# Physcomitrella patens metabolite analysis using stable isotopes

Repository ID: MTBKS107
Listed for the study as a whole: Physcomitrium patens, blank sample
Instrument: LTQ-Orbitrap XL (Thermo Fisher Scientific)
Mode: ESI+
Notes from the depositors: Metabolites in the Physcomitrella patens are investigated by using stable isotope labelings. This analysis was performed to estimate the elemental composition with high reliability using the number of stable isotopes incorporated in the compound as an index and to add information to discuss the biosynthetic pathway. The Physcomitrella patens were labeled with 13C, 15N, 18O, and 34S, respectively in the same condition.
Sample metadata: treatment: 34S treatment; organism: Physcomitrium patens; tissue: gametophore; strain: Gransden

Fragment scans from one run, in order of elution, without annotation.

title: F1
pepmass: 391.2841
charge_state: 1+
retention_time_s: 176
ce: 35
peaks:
pk 149.008 999
pk 278.904 409
pk 167.097 199
pk 259.989 62
pk 150.081 44
pk 373.075 30
pk 280.011 27

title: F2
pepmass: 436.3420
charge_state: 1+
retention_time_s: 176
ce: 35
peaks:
pk 391.025 999
pk 390.373 156
pk 148.967 36

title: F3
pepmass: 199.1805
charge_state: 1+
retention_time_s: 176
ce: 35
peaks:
pk 157.960 999
pk 181.084 459
pk 100.099 254
pk 179.135 75
pk 153.173 50
pk 182.030 47
pk 135.139 45
pk 171.042 37
pk 163.191 35
pk 178.224 29
pk 184.130 27
pk 110.993 22
pk 72.095 20

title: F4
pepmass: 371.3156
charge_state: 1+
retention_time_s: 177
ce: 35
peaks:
pk 259.116 999
pk 147.033 854
pk 128.975 680
pk 355.018 550
pk 240.738 370
pk 352.776 83
pk 111.124 73
pk 329.912 38
pk 285.102 35
pk 325.258 34
pk 310.883 33
pk 331.974 30

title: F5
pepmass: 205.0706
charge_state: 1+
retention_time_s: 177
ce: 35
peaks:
pk 187.055 999
pk 159.003 287
pk 164.104 287
pk 162.966 286
pk 177.084 267
pk 189.991 254
pk 144.940 226
pk 149.072 201
pk 127.056 193
pk 109.094 106
pk 168.886 105
pk 161.002 79
pk 188.015 52
pk 87.078 50

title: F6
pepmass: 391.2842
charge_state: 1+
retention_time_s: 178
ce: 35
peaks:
pk 149.031 999
pk 278.895 363
pk 166.942 209
pk 260.018 121
pk 260.720 106
pk 279.965 39
pk 150.032 27

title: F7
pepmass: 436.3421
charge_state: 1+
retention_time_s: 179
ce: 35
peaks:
pk 391.016 999

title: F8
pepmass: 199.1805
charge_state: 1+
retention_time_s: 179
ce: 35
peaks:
pk 157.968 999
pk 74.045 617
pk 181.145 410
pk 100.052 236
pk 153.122 62
pk 135.127 55
pk 171.140 37
pk 179.002 37
pk 121.117 28
pk 141.112 24
pk 184.184 23
pk 71.999 23

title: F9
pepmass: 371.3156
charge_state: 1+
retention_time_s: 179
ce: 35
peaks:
pk 258.958 999
pk 355.135 518
pk 128.981 497
pk 146.965 484
pk 240.781 343
pk 111.099 98
pk 353.233 88
pk 330.078 64
pk 350.365 33
pk 273.001 32
pk 334.404 30
pk 360.138 26
pk 310.934 22

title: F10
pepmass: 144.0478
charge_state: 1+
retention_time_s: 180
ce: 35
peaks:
pk 126.100 999
pk 99.948 323
pk 98.027 227
pk 101.960 160
pk 103.050 126
pk 116.007 106
pk 84.903 95
pk 114.078 64
pk 127.169 56
pk 123.033 38
pk 120.947 31
pk 108.117 28
pk 113.124 26
pk 103.930 25

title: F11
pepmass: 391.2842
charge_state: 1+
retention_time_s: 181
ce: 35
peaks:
pk 149.022 999
pk 278.946 322
pk 166.984 218
pk 260.176 114
pk 260.814 86
pk 278.275 44
pk 150.102 35
pk 280.060 24

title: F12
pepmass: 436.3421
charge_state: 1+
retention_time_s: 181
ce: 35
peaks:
pk 391.008 999
pk 390.407 141

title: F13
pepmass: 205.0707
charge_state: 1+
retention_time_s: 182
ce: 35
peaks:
pk 187.024 999
pk 158.983 258
pk 164.106 234
pk 145.062 219
pk 190.120 212
pk 163.080 212
pk 177.013 195
pk 127.148 134
pk 149.084 102
pk 109.047 94
pk 135.011 79
pk 188.131 70
pk 97.108 68
pk 160.937 63

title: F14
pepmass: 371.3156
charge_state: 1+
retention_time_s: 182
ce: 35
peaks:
pk 259.089 999
pk 355.130 628
pk 129.024 608
pk 147.069 590
pk 240.958 476
pk 352.996 204
pk 111.095 179
pk 239.885 88
pk 325.344 67
pk 258.001 42
pk 334.669 42
pk 347.663 35
pk 333.083 30
pk 114.134 29

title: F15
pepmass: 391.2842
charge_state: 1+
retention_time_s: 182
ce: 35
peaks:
pk 149.042 999
pk 150.123 441
pk 280.093 404
pk 166.987 220
pk 278.982 154
pk 261.733 105
pk 167.968 85
pk 345.881 73
pk 351.097 44
pk 335.904 41
pk 374.418 37
pk 332.295 31
pk 259.826 30
pk 381.877 25

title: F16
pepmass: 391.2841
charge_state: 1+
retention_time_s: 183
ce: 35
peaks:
pk 149.016 999
pk 278.886 370
pk 167.040 222
pk 260.021 62
pk 150.104 40
pk 280.007 31
pk 349.904 22
pk 373.128 20

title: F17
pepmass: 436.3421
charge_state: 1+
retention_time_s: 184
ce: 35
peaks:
pk 390.981 999
pk 390.206 74

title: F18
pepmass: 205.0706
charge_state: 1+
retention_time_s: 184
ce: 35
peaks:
pk 187.031 999
pk 163.989 286
pk 190.013 258
pk 159.043 203
pk 177.074 203
pk 145.044 192
pk 163.030 155
pk 127.017 152
pk 149.120 139
pk 108.955 86
pk 168.993 73
pk 161.118 69
pk 97.102 66
pk 135.169 66

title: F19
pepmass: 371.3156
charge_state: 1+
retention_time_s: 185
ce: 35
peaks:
pk 259.013 999
pk 129.037 547
pk 147.099 451
pk 355.157 407
pk 240.896 186
pk 353.117 158
pk 111.149 98
pk 240.280 89
pk 329.917 69
pk 334.806 25

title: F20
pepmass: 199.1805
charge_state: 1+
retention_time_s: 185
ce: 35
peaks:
pk 158.048 999
pk 74.069 683
pk 181.184 437
pk 100.064 268
pk 152.997 104
pk 179.189 75
pk 117.136 63
pk 171.011 58
pk 163.098 38
pk 182.079 31
pk 155.136 25
pk 178.128 22
pk 137.132 21

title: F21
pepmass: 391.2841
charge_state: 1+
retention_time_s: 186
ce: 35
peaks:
pk 149.001 999
pk 279.086 334
pk 166.965 227
pk 150.147 39
pk 280.130 34
pk 259.305 33
pk 373.145 27

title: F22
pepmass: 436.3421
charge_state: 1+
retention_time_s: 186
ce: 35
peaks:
pk 390.983 999
pk 418.151 30
pk 278.848 23
pk 394.699 22

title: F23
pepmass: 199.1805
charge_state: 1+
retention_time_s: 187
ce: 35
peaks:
pk 158.030 999
pk 74.057 532
pk 181.075 385
pk 100.082 184
pk 153.105 51
pk 179.229 42
pk 117.118 35
pk 163.155 33
pk 171.071 31
pk 141.128 31
pk 138.941 28
pk 155.022 28
pk 182.220 26

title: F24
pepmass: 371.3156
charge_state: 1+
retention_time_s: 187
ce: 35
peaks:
pk 259.133 999
pk 355.189 631
pk 147.089 625
pk 129.083 568
pk 240.779 532
pk 111.032 75
pk 352.967 67
pk 329.834 54
pk 353.901 49
pk 362.281 37
pk 239.953 35
pk 335.226 24
pk 327.975 21

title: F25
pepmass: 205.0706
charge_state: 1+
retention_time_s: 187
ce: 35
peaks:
pk 187.130 999
pk 177.096 289
pk 164.115 230
pk 190.009 230
pk 145.043 212
pk 159.061 206
pk 127.110 175
pk 149.131 168
pk 163.078 144
pk 161.040 90
pk 108.973 84
pk 135.115 80
pk 168.834 76
pk 96.962 59

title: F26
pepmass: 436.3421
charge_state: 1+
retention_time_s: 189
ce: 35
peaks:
pk 390.887 999
pk 149.011 21

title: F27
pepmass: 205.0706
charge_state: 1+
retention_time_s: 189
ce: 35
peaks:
pk 187.113 999
pk 164.088 273
pk 177.100 271
pk 158.933 248
pk 162.958 238
pk 190.065 229
pk 145.121 193
pk 126.955 156
pk 149.152 131
pk 168.967 84
pk 182.008 72
pk 109.098 69
pk 135.091 62
pk 87.059 54

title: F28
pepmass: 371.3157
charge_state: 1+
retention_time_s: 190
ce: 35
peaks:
pk 258.940 999
pk 147.048 608
pk 129.083 572
pk 355.100 452
pk 241.014 377
pk 240.292 199
pk 110.949 138
pk 352.954 113
pk 329.343 110
pk 335.072 78
pk 325.335 35
pk 330.069 32
pk 308.782 26
pk 266.894 25

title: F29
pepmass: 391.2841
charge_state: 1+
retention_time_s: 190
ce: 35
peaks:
pk 149.074 999
pk 150.097 519
pk 279.982 472
pk 167.080 306
pk 278.884 203
pk 168.027 129
pk 260.710 120
pk 350.792 102
pk 332.070 75
pk 300.025 56
pk 336.013 54
pk 374.026 46
pk 364.300 45
pk 375.004 36

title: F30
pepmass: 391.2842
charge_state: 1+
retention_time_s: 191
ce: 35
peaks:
pk 149.034 999
pk 278.969 338
pk 167.083 234
pk 150.101 52
pk 279.865 34
pk 373.229 26

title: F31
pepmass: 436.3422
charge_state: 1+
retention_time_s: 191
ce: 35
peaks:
pk 390.919 999
pk 279.087 24

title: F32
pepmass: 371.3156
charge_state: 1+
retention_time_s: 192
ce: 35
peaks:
pk 259.010 999
pk 355.121 680
pk 147.058 635
pk 128.976 477
pk 241.035 261
pk 111.053 115
pk 352.813 93
pk 359.341 49
pk 325.049 46
pk 311.143 33
pk 325.911 33
pk 272.850 25
pk 353.782 22
pk 219.002 21

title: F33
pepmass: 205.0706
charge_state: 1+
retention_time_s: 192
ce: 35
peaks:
pk 187.058 999
pk 177.059 269
pk 190.011 215
pk 127.019 199
pk 164.076 188
pk 159.069 185
pk 163.087 178
pk 144.934 168
pk 149.128 110
pk 109.090 78
pk 161.040 70
pk 133.024 62
pk 181.935 55
pk 188.108 49

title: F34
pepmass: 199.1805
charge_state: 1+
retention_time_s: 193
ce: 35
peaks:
pk 157.994 999
pk 74.054 710
pk 181.112 516
pk 100.092 263
pk 117.118 81
pk 153.162 76
pk 179.182 71
pk 171.016 61
pk 135.098 59
pk 163.186 49
pk 155.140 28
pk 110.979 27
pk 143.059 24
pk 71.988 23

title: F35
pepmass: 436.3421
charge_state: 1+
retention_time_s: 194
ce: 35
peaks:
pk 391.186 999
pk 279.182 32
pk 418.116 28
pk 394.940 27

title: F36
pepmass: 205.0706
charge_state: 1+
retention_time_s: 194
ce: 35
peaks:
pk 187.075 999
pk 189.994 263
pk 145.035 258
pk 177.074 232
pk 163.004 219
pk 159.052 193
pk 164.119 185
pk 127.043 167
pk 149.096 156
pk 109.123 89
pk 169.036 62
pk 87.112 62
pk 133.026 57
pk 135.162 46

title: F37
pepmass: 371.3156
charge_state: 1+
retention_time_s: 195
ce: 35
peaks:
pk 258.999 999
pk 147.012 696
pk 129.143 476
pk 240.760 476
pk 355.070 451
pk 111.092 132
pk 353.115 80
pk 325.806 50
pk 324.810 37
pk 362.020 34
pk 329.700 29
pk 292.018 25

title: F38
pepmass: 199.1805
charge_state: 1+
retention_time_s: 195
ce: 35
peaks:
pk 157.905 999
pk 74.067 586
pk 181.052 470
pk 153.059 57
pk 143.088 41
pk 179.198 33
pk 163.146 32
pk 135.065 29
pk 182.175 28
pk 71.882 28
pk 171.121 25
pk 154.943 21
pk 178.216 21

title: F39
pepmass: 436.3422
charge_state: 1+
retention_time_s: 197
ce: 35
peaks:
pk 391.047 999
pk 390.434 199

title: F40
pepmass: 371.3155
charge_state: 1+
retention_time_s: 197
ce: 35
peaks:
pk 259.165 999
pk 147.070 617
pk 355.076 564
pk 129.001 513
pk 240.896 352
pk 111.135 118
pk 240.221 77
pk 325.161 61
pk 329.768 45
pk 311.237 40
pk 353.184 34
pk 334.766 22

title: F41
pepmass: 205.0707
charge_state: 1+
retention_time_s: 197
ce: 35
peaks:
pk 187.011 999
pk 158.968 243
pk 162.948 243
pk 189.936 239
pk 176.962 225
pk 164.051 194
pk 145.031 172
pk 126.951 160
pk 149.167 150
pk 182.053 76
pk 168.934 64
pk 108.983 60
pk 188.154 59
pk 97.058 55

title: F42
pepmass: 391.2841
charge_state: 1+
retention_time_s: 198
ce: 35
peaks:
pk 149.076 999
pk 279.892 413
pk 150.079 324
pk 167.014 230
pk 279.052 171
pk 260.720 119
pk 168.121 105
pk 374.207 87
pk 346.929 53
pk 350.876 33
pk 333.100 30
pk 312.083 21

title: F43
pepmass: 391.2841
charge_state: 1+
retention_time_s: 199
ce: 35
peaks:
pk 149.093 999
pk 278.888 390
pk 167.011 260
pk 150.084 52
pk 280.082 36
pk 373.207 35

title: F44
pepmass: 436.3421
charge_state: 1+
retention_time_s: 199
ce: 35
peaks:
pk 390.936 999
pk 418.032 22

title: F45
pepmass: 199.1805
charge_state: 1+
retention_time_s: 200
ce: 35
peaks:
pk 157.988 999
pk 74.010 799
pk 181.098 497
pk 100.055 302
pk 153.042 93
pk 163.114 73
pk 171.187 62
pk 117.113 45
pk 137.097 43
pk 156.914 34
pk 127.047 31
pk 111.018 29
pk 155.171 27
pk 143.127 25

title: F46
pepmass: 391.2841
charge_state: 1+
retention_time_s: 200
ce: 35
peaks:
pk 149.041 999
pk 280.041 677
pk 150.167 416
pk 166.994 284
pk 168.042 242
pk 278.856 242
pk 373.955 125
pk 374.747 97
pk 260.743 84
pk 259.909 46
pk 259.088 46
pk 351.193 45
pk 121.012 33
pk 362.205 22

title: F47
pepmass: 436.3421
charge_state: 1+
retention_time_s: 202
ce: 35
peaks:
pk 390.963 999
pk 389.739 30

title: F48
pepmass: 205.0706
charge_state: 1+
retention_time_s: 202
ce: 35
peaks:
pk 187.121 999
pk 189.989 261
pk 163.983 231
pk 144.985 222
pk 177.118 221
pk 127.067 194
pk 163.032 169
pk 149.041 167
pk 159.060 159
pk 109.040 78
pk 169.076 71
pk 188.117 52
pk 132.985 45
pk 179.004 45

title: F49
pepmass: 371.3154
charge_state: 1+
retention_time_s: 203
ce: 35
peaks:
pk 258.919 999
pk 355.025 624
pk 146.949 576
pk 129.038 422
pk 241.040 246
pk 353.106 169
pk 111.061 104
pk 324.858 80
pk 348.022 79
pk 329.990 50
pk 362.350 35

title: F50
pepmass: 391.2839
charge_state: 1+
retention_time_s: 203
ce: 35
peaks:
pk 149.059 999
pk 150.055 398
pk 280.056 296
pk 278.947 244
pk 167.096 205
pk 346.960 77
pk 168.105 68
pk 374.862 63
pk 362.312 34
pk 259.979 32
pk 356.091 32
pk 262.073 25

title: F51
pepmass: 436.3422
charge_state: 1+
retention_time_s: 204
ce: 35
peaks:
pk 391.106 999
pk 390.238 114

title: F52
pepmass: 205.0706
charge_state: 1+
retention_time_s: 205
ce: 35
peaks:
pk 187.030 999
pk 189.941 227
pk 144.999 215
pk 164.077 189
pk 126.983 188
pk 177.086 182
pk 159.092 137
pk 149.104 126
pk 109.058 76
pk 168.891 60
pk 179.067 51
pk 97.089 49
pk 187.981 46
pk 135.107 43

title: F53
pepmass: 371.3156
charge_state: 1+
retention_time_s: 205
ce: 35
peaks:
pk 259.081 999
pk 147.002 806
pk 129.034 706
pk 355.071 671
pk 240.839 278
pk 353.099 163
pk 111.023 144
pk 240.198 130
pk 329.915 98
pk 325.084 44
pk 335.127 40
pk 163.130 32
pk 272.902 31

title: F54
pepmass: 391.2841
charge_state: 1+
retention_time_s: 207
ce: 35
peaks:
pk 149.069 999
pk 278.916 320
pk 166.930 203
pk 150.036 36
pk 280.122 25

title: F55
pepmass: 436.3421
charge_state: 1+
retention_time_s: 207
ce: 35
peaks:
pk 391.112 999
pk 390.455 251

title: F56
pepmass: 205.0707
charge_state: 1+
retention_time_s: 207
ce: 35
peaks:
pk 187.098 999
pk 189.986 223
pk 164.123 198
pk 145.049 185
pk 176.911 181
pk 163.101 171
pk 159.069 156
pk 127.007 153
pk 149.142 140
pk 188.167 85
pk 168.929 71
pk 109.035 62
pk 97.062 54
pk 132.989 53

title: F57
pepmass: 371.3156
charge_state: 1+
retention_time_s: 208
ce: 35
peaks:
pk 259.105 999
pk 355.104 814
pk 129.034 716
pk 147.042 677
pk 111.055 142
pk 353.192 142
pk 334.704 87
pk 352.038 55
pk 329.978 41
pk 329.211 30
pk 311.009 25
pk 328.303 21
pk 279.062 20
pk 251.070 20

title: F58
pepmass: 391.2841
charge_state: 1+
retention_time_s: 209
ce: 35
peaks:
pk 149.084 999
pk 278.924 324
pk 166.966 190
pk 260.906 79
pk 260.274 67
pk 278.306 51
pk 150.043 37
pk 279.942 27
pk 373.171 21

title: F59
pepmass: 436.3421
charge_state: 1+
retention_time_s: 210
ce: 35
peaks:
pk 391.113 999
pk 390.409 124
pk 356.166 22

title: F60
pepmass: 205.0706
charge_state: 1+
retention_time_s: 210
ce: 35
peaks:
pk 187.071 999
pk 189.900 239
pk 144.957 209
pk 163.055 203
pk 164.010 201
pk 127.022 159
pk 149.101 153
pk 177.175 145
pk 169.064 115
pk 159.019 102
pk 96.997 70
pk 109.024 62
pk 188.058 47
pk 135.095 47

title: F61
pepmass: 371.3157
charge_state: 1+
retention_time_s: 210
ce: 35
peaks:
pk 258.916 999
pk 147.056 555
pk 129.058 492
pk 355.162 449
pk 111.087 88
pk 330.081 46
pk 313.178 42
pk 325.371 37
pk 252.908 35
pk 344.739 34
pk 311.312 26
pk 324.396 23
pk 353.403 21

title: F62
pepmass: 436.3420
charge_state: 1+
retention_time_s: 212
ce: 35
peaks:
pk 391.027 999
pk 390.216 99

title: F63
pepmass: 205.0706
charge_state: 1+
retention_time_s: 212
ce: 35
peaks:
pk 187.017 999
pk 145.108 214
pk 164.135 207
pk 189.985 196
pk 177.159 195
pk 126.996 182
pk 163.075 169
pk 158.969 168
pk 149.084 132
pk 169.003 84
pk 97.032 64
pk 187.805 60
pk 134.947 51
pk 161.126 44

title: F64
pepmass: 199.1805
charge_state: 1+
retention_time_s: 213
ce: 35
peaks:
pk 157.957 999
pk 181.042 732
pk 100.130 307
pk 179.032 87
pk 182.088 82
pk 153.151 62
pk 163.138 59
pk 171.073 58
pk 72.089 40
pk 127.054 34
pk 110.973 30
pk 142.824 27

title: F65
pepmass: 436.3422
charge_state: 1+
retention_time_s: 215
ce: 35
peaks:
pk 391.147 999
pk 390.465 215

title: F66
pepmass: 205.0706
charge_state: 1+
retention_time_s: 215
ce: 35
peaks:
pk 187.002 999
pk 145.098 250
pk 189.938 228
pk 164.150 222
pk 158.984 189
pk 126.961 169
pk 163.086 157
pk 149.128 109
pk 168.945 84
pk 109.068 68
pk 161.074 67
pk 133.005 65
pk 188.074 64
pk 97.126 59

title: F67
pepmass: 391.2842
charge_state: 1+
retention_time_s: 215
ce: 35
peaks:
pk 149.118 999
pk 150.163 388
pk 280.006 354
pk 167.072 205
pk 278.815 195
pk 168.060 98
pk 350.724 92
pk 374.042 91
pk 332.161 51
pk 374.808 33
pk 348.385 30
pk 305.862 23
pk 151.163 23
pk 346.347 21

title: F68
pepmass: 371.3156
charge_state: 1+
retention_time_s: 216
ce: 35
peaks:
pk 259.147 999
pk 146.936 859
pk 128.982 750
pk 355.045 603
pk 240.810 536
pk 111.075 197
pk 353.193 144
pk 311.174 59
pk 272.817 40
pk 325.102 39
pk 354.098 39
pk 329.813 21

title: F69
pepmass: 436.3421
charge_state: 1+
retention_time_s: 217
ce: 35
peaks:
pk 391.030 999
pk 390.390 85
pk 278.786 25

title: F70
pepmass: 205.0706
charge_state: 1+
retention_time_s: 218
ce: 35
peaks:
pk 186.995 999
pk 177.112 248
pk 190.002 217
pk 145.047 179
pk 163.034 177
pk 163.982 173
pk 127.033 149
pk 158.967 128
pk 149.114 118
pk 133.094 62
pk 97.058 58
pk 109.110 57
pk 188.169 46
pk 135.089 40

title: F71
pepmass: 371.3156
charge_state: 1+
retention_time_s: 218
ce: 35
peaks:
pk 259.046 999
pk 355.065 522
pk 128.948 415
pk 240.944 414
pk 146.957 378
pk 353.169 98
pk 111.009 76
pk 329.959 40
pk 326.189 36
pk 311.271 35
pk 334.834 31
pk 327.348 27
pk 209.083 24

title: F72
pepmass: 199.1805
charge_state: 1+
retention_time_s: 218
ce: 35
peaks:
pk 157.934 999
pk 181.080 632
pk 100.067 322
pk 171.115 93
pk 117.152 92
pk 153.122 72
pk 135.103 63
pk 163.139 37
pk 155.113 33
pk 139.134 32
pk 183.976 32
pk 72.086 27
pk 182.033 22
pk 143.183 22

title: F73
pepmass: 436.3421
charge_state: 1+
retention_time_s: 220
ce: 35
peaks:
pk 391.076 999
pk 390.198 148
pk 278.907 39
pk 418.277 25
pk 399.834 23

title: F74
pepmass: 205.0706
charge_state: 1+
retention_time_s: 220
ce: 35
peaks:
pk 187.022 999
pk 177.051 256
pk 145.066 224
pk 163.119 215
pk 189.933 213
pk 163.980 196
pk 127.059 177
pk 149.137 114
pk 159.077 102
pk 188.003 83
pk 139.058 72
pk 169.017 62
pk 109.106 58
pk 135.146 47

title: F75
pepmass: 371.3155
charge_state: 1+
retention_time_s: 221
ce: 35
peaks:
pk 259.162 999
pk 146.927 790
pk 355.109 698
pk 129.080 687
pk 241.081 207
pk 111.073 165
pk 353.121 88
pk 313.118 44
pk 350.952 36
pk 329.948 33
pk 325.086 32
pk 204.951 21
pk 335.019 20

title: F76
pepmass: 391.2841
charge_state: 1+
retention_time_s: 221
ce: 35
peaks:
pk 149.052 999
pk 150.053 652
pk 280.079 394
pk 168.062 249
pk 166.952 228
pk 278.985 178
pk 375.121 54
pk 262.169 51
pk 347.037 41
pk 350.696 39
pk 343.807 28
pk 362.921 26
pk 374.168 26

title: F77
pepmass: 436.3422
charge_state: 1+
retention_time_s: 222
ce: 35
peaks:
pk 391.124 999
pk 390.466 215
pk 418.376 41
pk 149.196 37

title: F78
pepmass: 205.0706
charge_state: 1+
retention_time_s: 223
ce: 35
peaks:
pk 187.043 999
pk 189.898 253
pk 177.045 204
pk 163.991 185
pk 144.910 181
pk 127.029 179
pk 163.083 141
pk 149.004 107
pk 158.994 102
pk 109.069 76
pk 133.104 58
pk 188.080 58
pk 97.107 43
pk 182.162 42

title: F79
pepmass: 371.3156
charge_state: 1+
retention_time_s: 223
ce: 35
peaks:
pk 258.937 999
pk 355.128 533
pk 147.015 499
pk 128.974 462
pk 241.012 453
pk 352.848 101
pk 111.049 95
pk 239.797 51
pk 273.036 38
pk 342.999 35
pk 325.124 32
pk 334.855 27
pk 330.868 22

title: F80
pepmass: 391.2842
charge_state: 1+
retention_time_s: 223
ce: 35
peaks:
pk 149.035 999
pk 150.086 429
pk 279.158 326
pk 166.937 227
pk 280.147 200
pk 168.041 88
pk 261.067 85
pk 260.292 75
pk 373.935 58
pk 353.905 44
pk 350.875 37
pk 376.681 35
pk 345.925 30
pk 299.825 30

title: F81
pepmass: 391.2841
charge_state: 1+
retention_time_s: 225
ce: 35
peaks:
pk 149.111 999
pk 278.930 361
pk 167.027 225
pk 150.076 43
pk 280.040 31
pk 372.860 26

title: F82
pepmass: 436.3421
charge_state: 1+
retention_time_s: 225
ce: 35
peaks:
pk 391.121 999
pk 417.828 24

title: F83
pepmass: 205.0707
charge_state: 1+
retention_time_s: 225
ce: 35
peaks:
pk 187.023 999
pk 145.005 347
pk 189.894 236
pk 164.121 221
pk 177.104 203
pk 127.060 194
pk 163.062 164
pk 148.998 159
pk 158.954 113
pk 109.069 97
pk 161.010 59
pk 169.151 57
pk 181.940 56
pk 96.999 50

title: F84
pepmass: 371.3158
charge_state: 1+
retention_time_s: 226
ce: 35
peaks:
pk 258.967 999
pk 129.071 667
pk 355.000 605
pk 147.058 405
pk 240.729 393
pk 352.977 138
pk 329.965 103
pk 335.032 67
pk 311.099 36
pk 302.367 34
pk 346.934 33
pk 324.968 26
pk 326.150 23
pk 239.290 22

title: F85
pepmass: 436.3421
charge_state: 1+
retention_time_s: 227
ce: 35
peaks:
pk 391.010 999
pk 418.028 37

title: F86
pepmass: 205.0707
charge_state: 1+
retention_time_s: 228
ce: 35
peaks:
pk 187.024 999
pk 164.096 206
pk 177.046 198
pk 145.043 196
pk 126.960 195
pk 189.906 190
pk 162.955 164
pk 158.955 126
pk 149.096 121
pk 109.007 95
pk 96.985 81
pk 161.100 72
pk 168.959 59
pk 182.011 54

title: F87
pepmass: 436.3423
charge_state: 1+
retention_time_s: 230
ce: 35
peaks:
pk 390.916 999

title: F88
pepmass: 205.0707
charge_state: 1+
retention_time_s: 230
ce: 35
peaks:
pk 187.116 999
pk 144.990 248
pk 189.898 222
pk 177.065 205
pk 127.076 184
pk 164.043 173
pk 163.063 165
pk 149.135 128
pk 159.062 123
pk 108.971 88
pk 161.053 62
pk 169.033 62
pk 97.061 58
pk 188.135 46

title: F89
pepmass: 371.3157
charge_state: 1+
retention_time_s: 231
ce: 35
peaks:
pk 258.934 999
pk 147.060 752
pk 355.202 622
pk 129.042 471
pk 240.933 404
pk 111.030 206
pk 353.184 167
pk 240.164 69
pk 353.998 62
pk 329.971 59
pk 347.789 40
pk 356.831 35
pk 272.918 22

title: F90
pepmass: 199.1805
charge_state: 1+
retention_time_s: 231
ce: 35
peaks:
pk 158.031 999
pk 181.079 873
pk 74.024 860
pk 100.043 410
pk 153.021 149
pk 163.204 113
pk 117.100 92
pk 179.003 87
pk 171.136 58
pk 182.197 58
pk 127.060 54
pk 183.899 50
pk 141.140 46
pk 161.058 45

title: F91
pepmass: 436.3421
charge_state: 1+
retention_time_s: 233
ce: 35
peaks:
pk 390.987 999
pk 390.305 84
pk 149.126 27
pk 417.983 23
pk 427.274 22
